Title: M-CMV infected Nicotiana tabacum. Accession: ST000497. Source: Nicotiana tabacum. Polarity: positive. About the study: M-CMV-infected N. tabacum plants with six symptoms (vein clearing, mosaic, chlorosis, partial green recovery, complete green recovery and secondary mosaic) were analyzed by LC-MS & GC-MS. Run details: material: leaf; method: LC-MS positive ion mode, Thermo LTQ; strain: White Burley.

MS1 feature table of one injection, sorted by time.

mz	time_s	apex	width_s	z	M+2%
855.9	323	1.2e4	13	-	-
884.8	323	1.1e4	6	-	-
582.9	324	4.9e4	1	1	-
275.3	324	3.0e4	3	-	-
929.9	324	2.6e4	3	-	-
338.2	324	2.2e4	5	-	-
792.4	324	1.9e4	10	-	-
790.5	324	1.9e4	4	-	-
874.8	324	1.6e4	4	-	-
676.8	324	1.5e4	3	-	-
160.2	324	1.4e4	7	-	-
850.1	324	1.3e4	2	-	-
970.9	324	1.2e4	2	-	-
714.1	324	1.1e4	3	-	-
194.2	324	1.0e4	11	-	-
637.7	324	4.8e4	6	-	-
906.2	324	4.2e4	6	-	-
206.2	324	3.3e4	2	-	-
638.7	324	3.3e4	7	-	-
934.6	324	2.8e4	2	-	-
766.9	324	2.6e4	7	-	-
600.9	324	2.4e4	4	-	-
425.5	324	2.3e4	3	-	-
392.3	324	2.1e4	4	-	-
393.4	324	2.0e4	3	-	-
930.3	324	1.7e4	7	-	-
192.2	324	1.6e4	4	-	-
771.7	324	1.5e4	3	-	-
836.4	324	1.5e4	2	-	-
827.8	324	1.3e4	7	-	-
246.2	324	1.2e4	6	-	-
617.3	324	1.1e4	5	-	-
408.3	324	1.0e4	13	-	-
577.4	325	6.1e4	3	-	-
904.1	325	6.1e4	3	1	-
397.2	325	5.7e4	2	1	-
881.3	325	5.7e4	5	-	-
960.3	325	5.1e4	6	1	-
601.5	325	2.8e4	2	-	-
853.8	325	2.8e4	10	-	-
396.6	325	2.6e4	3	-	-
883.7	325	1.9e4	10	-	-
876.1	325	1.6e4	4	-	-
285.3	325	1.5e4	4	-	-
863.6	325	1.5e4	5	-	-
561.6	325	1.4e4	8	-	-
788.7	325	1.4e4	7	-	-
465.2	325	1.3e4	3	-	-
409.3	325	1.3e4	13	-	-
607.1	325	1.2e4	1	-	-
889.7	325	1.1e4	3	-	-
424.6	325	1.0e4	4	-	-
627.8	325	2.0e4	4	-	-
179.3	325	1.3e4	4	-	-
600.3	325	1.2e4	3	-	-
480.0	326	3.5e4	3	-	-
297.3	326	2.5e4	9	-	-
608.0	326	1.3e4	3	-	-
481.9	326	1.3e4	2	-	-
300.3	326	4.5e4	6	-	-
286.5	326	4.5e4	3	-	-
589.3	326	1.5e4	3	-	-
935.6	326	1.4e4	15	-	-
587.2	326	1.3e4	3	-	-
540.6	326	1.3e4	2	-	-
922.9	326	1.4e4	3	-	-
536.3	326	1.3e4	2	-	-
884.3	326	1.3e4	3	-	-
431.2	326	1.2e4	17	-	-
488.6	326	1.1e4	3	-	-
929.2	326	1.1e4	6	-	-
395.5	327	2.7e4	3	-	-
353.4	327	2.6e4	3	-	-
882.3	327	2.3e4	10	-	-
214.4	327	1.4e4	3	-	-
295.8	328	3.5e4	3	-	-
904.8	328	2.4e4	5	-	-
696.2	328	2.0e4	3	-	-
766.5	328	1.8e4	10	-	-
258.2	328	1.7e4	4	-	-
833.8	328	1.2e4	8	-	-
623.7	328	1.2e4	2	-	-
892.0	328	1.1e4	10	-	-
958.5	328	1.0e4	3	-	-
332.2	328	4.5e4	2	-	-
765.7	328	2.2e4	7	-	-
586.3	328	1.6e4	4	-	-
792.6	328	1.1e4	3	-	-
592.7	328	1.1e4	5	-	-
793.8	329	2.3e4	6	-	-
231.3	329	1.7e4	3	-	-
630.4	329	1.6e4	3	-	-
615.4	329	1.5e4	5	-	-
621.6	329	1.3e4	8	-	-
322.4	329	3.7e4	3	-	-
576.5	329	3.6e4	1	-	-
628.9	329	3.2e4	2	1	-
338.3	329	2.3e4	3	-	-
578.5	329	2.2e4	3	-	-
628.0	329	2.2e4	4	-	-
626.8	329	2.1e4	2	-	-
720.3	329	1.5e4	2	-	-
624.8	329	1.2e4	9	-	-
398.3	329	1.1e4	3	-	-
901.7	329	5.0e4	6	-	-
924.7	329	2.1e4	6	-	-
233.2	329	1.5e4	2	-	-
215.1	329	1.3e4	2	-	-
898.6	329	1.3e4	6	-	-
625.7	329	1.2e4	9	-	-
299.3	330	3.3e4	4	-	-
933.8	330	2.5e4	3	-	-
876.1	330	2.4e4	3	-	-
837.7	330	1.9e4	4	-	-
975.7	330	1.9e4	4	-	-
619.7	330	1.7e4	3	-	-
536.0	330	1.2e4	3	-	-
580.2	330	1.0e4	2	-	-
915.0	330	1.8e4	2	-	-
542.6	330	1.6e4	5	1	-
868.4	330	1.4e4	3	-	-
866.6	330	1.2e4	5	-	-
127.3	330	1.1e4	23	-	-
822.7	331	4.1e4	6	1	-
295.3	331	3.4e4	7	-	-
745.8	331	2.6e4	3	1	-
653.9	331	2.5e4	4	-	-
923.7	331	2.4e4	9	-	-
948.5	331	2.4e4	2	1	-
862.9	331	2.2e4	8	-	-
294.3	331	2.0e4	1	-	-
618.7	331	1.8e4	7	-	-
591.7	331	1.4e4	10	-	-
423.4	331	1.4e4	5	-	-
426.3	331	1.2e4	5	-	-
431.5	331	1.2e4	5	-	-
674.4	331	1.2e4	2	-	-
631.9	331	1.1e4	4	-	-
707.8	331	1.1e4	11	-	-
184.2	331	1.0e4	7	-	-
553.9	331	6.0e4	2	-	-
378.6	331	5.1e4	3	-	-
555.0	331	3.9e4	2	1	27
328.3	331	3.0e4	5	-	-
586.5	331	2.9e4	4	-	-
838.5	331	2.2e4	3	-	-
849.6	331	2.0e4	6	-	-
949.0	331	1.9e4	3	1	-
916.2	331	1.9e4	4	-	-
655.4	331	1.8e4	3	-	-
683.6	331	1.8e4	6	-	-
859.6	331	1.6e4	6	-	-
623.7	331	1.4e4	4	-	-
583.4	331	1.4e4	4	-	-
656.5	331	1.3e4	4	-	-
616.9	331	1.0e4	4	-	-
689.9	331	1.0e4	4	-	-
723.8	331	4.7e4	2	1	24
601.6	331	3.8e4	3	-	-
677.6	331	3.6e4	4	-	-
848.0	331	2.9e4	3	-	-
678.7	331	2.7e4	2	1	-
385.4	331	2.5e4	3	-	-
907.0	331	2.4e4	5	-	-
600.4	331	2.2e4	3	-	-
596.1	331	1.3e4	5	-	-
691.6	331	1.2e4	6	-	-
685.2	331	1.1e4	8	-	-
677.8	332	3.6e4	3	-	-
326.2	332	2.2e4	3	-	-
846.9	332	2.0e4	4	-	-
587.5	332	1.8e4	3	-	-
283.3	332	1.8e4	3	-	-
672.6	332	1.7e4	3	1	-
814.6	332	1.3e4	5	-	-
686.2	332	1.3e4	4	-	-
298.7	332	1.1e4	3	-	-
363.2	332	1.1e4	7	-	-
848.6	332	5.1e4	5	-	-
370.2	332	4.4e4	2	-	-
375.5	332	3.3e4	3	-	-
903.6	332	3.1e4	5	-	-
322.6	332	2.4e4	3	-	-
852.7	332	2.3e4	8	-	-
810.7	332	1.8e4	10	-	-
458.4	332	1.7e4	2	1	-
414.4	332	1.5e4	4	-	-
999.5	332	1.5e4	4	-	-
611.4	332	1.5e4	3	-	-
419.4	332	1.4e4	10	-	-
842.9	332	1.4e4	3	-	-
114.9	332	1.3e4	8	-	-
772.0	332	1.2e4	3	-	-
212.0	332	1.1e4	7	-	-
520.6	333	2.4e4	1	-	-
811.6	333	1.8e4	7	-	-
600.0	333	1.3e4	4	-	-
795.1	333	1.3e4	2	-	-
898.8	333	1.2e4	3	-	-
420.3	333	1.1e4	9	-	-
815.8	333	4.3e4	5	1	-
703.6	333	2.1e4	7	-	-
810.3	333	2.0e4	3	-	-
228.3	333	1.3e4	6	-	-
341.3	333	1.2e4	2	-	-
879.7	334	3.3e4	8	-	-
963.8	334	2.3e4	6	1	-
916.4	334	1.9e4	3	1	-
296.2	334	1.8e4	4	-	-
352.4	334	1.8e4	2	-	-
738.8	334	1.5e4	6	-	-
376.5	334	1.4e4	3	-	-
953.8	334	1.3e4	2	-	-
469.6	334	1.3e4	6	-	-
606.3	334	1.2e4	6	-	-
751.9	334	1.1e4	8	-	-
716.6	335	4.3e4	5	-	-
295.9	335	3.3e4	4	-	-
975.4	335	1.8e4	8	-	-
719.8	335	1.6e4	4	-	-
602.7	335	1.4e4	4	-	-
918.7	335	1.4e4	2	-	-
641.8	335	1.4e4	5	-	-
931.3	335	1.3e4	4	-	-
636.6	335	1.3e4	3	-	-
362.5	335	1.0e4	3	-	-
626.7	335	3.1e4	2	-	-
278.5	335	3.0e4	7	-	-
715.8	335	1.6e4	10	-	-
719.4	335	1.5e4	8	-	-
943.2	335	1.4e4	2	-	-
957.8	335	1.2e4	15	-	-
669.8	335	1.1e4	6	-	-
801.8	335	2.9e4	3	1	-
118.9	335	1.1e4	7	-	-
838.9	335	1.1e4	7	-	-
740.9	335	1.0e4	4	-	-
494.0	336	2.8e4	2	-	-
766.8	336	1.8e4	4	-	-
762.2	336	1.7e4	3	1	-
791.8	336	1.4e4	4	-	-
855.4	336	1.4e4	7	-	-
493.4	336	1.3e4	4	-	-
843.9	336	3.0e4	5	-	-
315.4	336	2.3e4	2	-	-
644.7	336	1.6e4	4	-	-
496.0	336	1.5e4	3	-	-
600.5	336	1.5e4	4	-	-
343.6	336	1.3e4	5	-	-
515.6	336	1.1e4	5	-	-
893.7	337	5.7e4	3	1	-
158.9	337	5.7e4	12	-	-
337.4	337	4.9e4	2	-	-
821.0	337	4.4e4	4	1	-
628.0	337	4.3e4	1	-	-
717.6	337	3.6e4	4	1	-
335.2	337	3.5e4	2	-	-
905.4	337	3.3e4	11	-	-
327.3	337	3.2e4	2	-	-
122.2	337	3.2e4	3	-	-
331.5	337	3.1e4	4	-	-
854.1	337	3.0e4	8	-	-
307.4	337	2.9e4	3	-	-
853.0	337	2.8e4	6	-	-
878.7	337	2.6e4	9	-	-
859.8	337	2.6e4	5	1	-
861.7	337	2.1e4	4	-	-
259.3	337	2.1e4	3	1	-
935.0	337	1.8e4	11	-	-
978.6	337	1.7e4	4	-	-
896.8	337	1.5e4	11	-	-
890.8	337	1.4e4	15	-	-
640.7	337	1.4e4	4	-	-
977.6	337	1.4e4	9	-	-
820.0	337	1.2e4	12	-	-
639.5	337	1.2e4	7	-	-
690.7	337	1.1e4	1	-	-
948.7	337	1.1e4	5	-	-
844.4	337	5.2e4	4	1	-
346.2	337	4.8e4	5	-	-
496.6	337	4.2e4	2	1	-
351.4	337	3.4e4	5	-	-
313.3	337	3.3e4	2	-	-
789.8	337	3.2e4	2	-	-
629.0	337	2.9e4	1	-	-
865.8	337	2.9e4	3	-	-
902.0	337	2.8e4	6	-	-
766.1	337	2.5e4	3	-	-
991.8	337	2.3e4	3	1	-
429.5	337	2.2e4	4	-	-
855.9	337	2.2e4	5	-	-
864.9	337	2.1e4	4	-	-
863.8	337	1.7e4	9	-	-
798.6	337	1.6e4	8	-	-
925.7	337	1.6e4	7	-	-
193.0	337	1.6e4	12	-	-
764.1	337	1.5e4	8	-	-
965.1	337	1.5e4	4	-	-
991.0	337	1.4e4	4	-	-
370.8	337	1.4e4	2	-	-
919.7	337	1.4e4	4	-	-
956.7	337	1.4e4	2	-	-
373.4	337	1.3e4	5	-	-
473.6	337	1.3e4	3	-	-
859.4	337	1.3e4	4	-	-
857.9	337	1.2e4	4	-	-
830.7	337	1.2e4	5	-	-
583.0	337	1.2e4	5	-	-
368.5	337	1.2e4	4	-	-
837.1	337	1.2e4	6	-	-
792.5	337	1.1e4	4	-	-
292.2	338	5.8e4	2	1	-
380.4	338	4.2e4	2	-	-
336.3	338	3.9e4	2	-	-
385.5	338	3.1e4	2	-	-
377.5	338	3.0e4	4	-	-
372.3	338	2.9e4	4	-	-
424.5	338	2.2e4	2	-	-
291.4	338	2.0e4	4	-	-
378.6	338	1.3e4	3	-	-
788.9	338	1.2e4	4	-	-
884.7	338	1.2e4	5	-	-
885.1	338	3.2e4	5	-	-
341.4	338	2.4e4	3	-	-
787.9	338	1.4e4	5	-	-
94.1	338	1.2e4	4	-	-
343.3	338	1.1e4	5	-	-
927.9	338	1.0e4	13	-	-
330.3	339	3.5e4	4	-	-
819.7	339	1.5e4	3	-	-
776.1	339	1.2e4	4	1	-
270.4	339	6.0e4	2	-	-
311.4	339	3.6e4	2	-	-
881.4	339	3.5e4	9	-	-
731.7	339	2.7e4	3	1	-
427.4	339	2.5e4	3	1	-
726.8	339	1.8e4	3	-	-
743.8	339	1.4e4	3	-	-
744.6	339	1.3e4	6	-	-
352.4	339	1.3e4	4	-	-
929.1	339	1.0e4	8	-	-
844.6	340	2.9e4	3	-	-
350.3	340	2.5e4	5	-	-
355.4	340	2.2e4	4	-	-
371.4	340	1.5e4	6	-	-
394.4	340	1.3e4	8	-	-
443.6	340	3.9e4	4	-	-
874.8	340	2.5e4	17	1	-
272.3	340	2.2e4	3	-	-
869.9	340	1.2e4	8	-	-
339.5	340	1.7e4	2	-	-
334.3	340	1.5e4	2	-	-
793.2	340	1.4e4	5	-	-
833.0	340	1.3e4	2	-	-
942.6	340	1.2e4	4	1	-
160.4	341	2.0e4	3	-	-
879.7	341	3.1e4	5	-	-
873.8	342	5.1e4	13	-	-
654.7	342	2.5e4	5	1	-
771.6	342	1.4e4	6	-	-
782.0	342	1.2e4	5	-	-
300.5	342	6.1e4	2	-	-
910.7	342	6.0e4	12	1	-
322.5	342	3.4e4	2	-	-
381.5	342	3.1e4	3	1	-
287.1	342	1.8e4	9	-	-
403.4	342	1.3e4	2	-	-
856.9	342	1.3e4	3	-	-
745.6	342	1.2e4	9	-	-
120.1	342	1.2e4	11	-	-
928.7	342	1.1e4	7	-	-
233.2	342	1.1e4	3	-	-
807.8	343	4.2e4	5	-	-
951.8	343	2.2e4	8	1	-
895.8	343	1.5e4	8	-	-
758.6	343	1.2e4	7	-	-
914.9	343	1.2e4	5	-	-
601.5	343	3.9e4	2	1	-
617.8	343	2.9e4	7	1	-
930.3	343	1.8e4	6	-	-
855.2	343	1.6e4	6	-	-
386.3	343	1.5e4	3	-	-
636.3	343	1.4e4	4	1	-
961.7	343	1.2e4	2	-	-
305.5	344	5.5e4	2	-	-
289.3	344	4.8e4	2	-	-
311.4	344	3.2e4	3	1	-
303.6	344	2.0e4	3	-	-
122.2	344	1.8e4	4	-	-
824.6	344	1.6e4	11	-	-
837.6	344	1.4e4	8	-	-
357.5	344	1.3e4	5	-	-
864.8	344	1.1e4	4	-	-
834.3	344	4.0e4	5	1	-
906.1	344	3.9e4	15	-	-
825.7	344	1.7e4	5	1	-
569.1	344	1.6e4	4	-	-
999.1	344	1.6e4	3	-	-
447.3	344	1.5e4	3	-	-
920.8	344	1.1e4	11	-	-
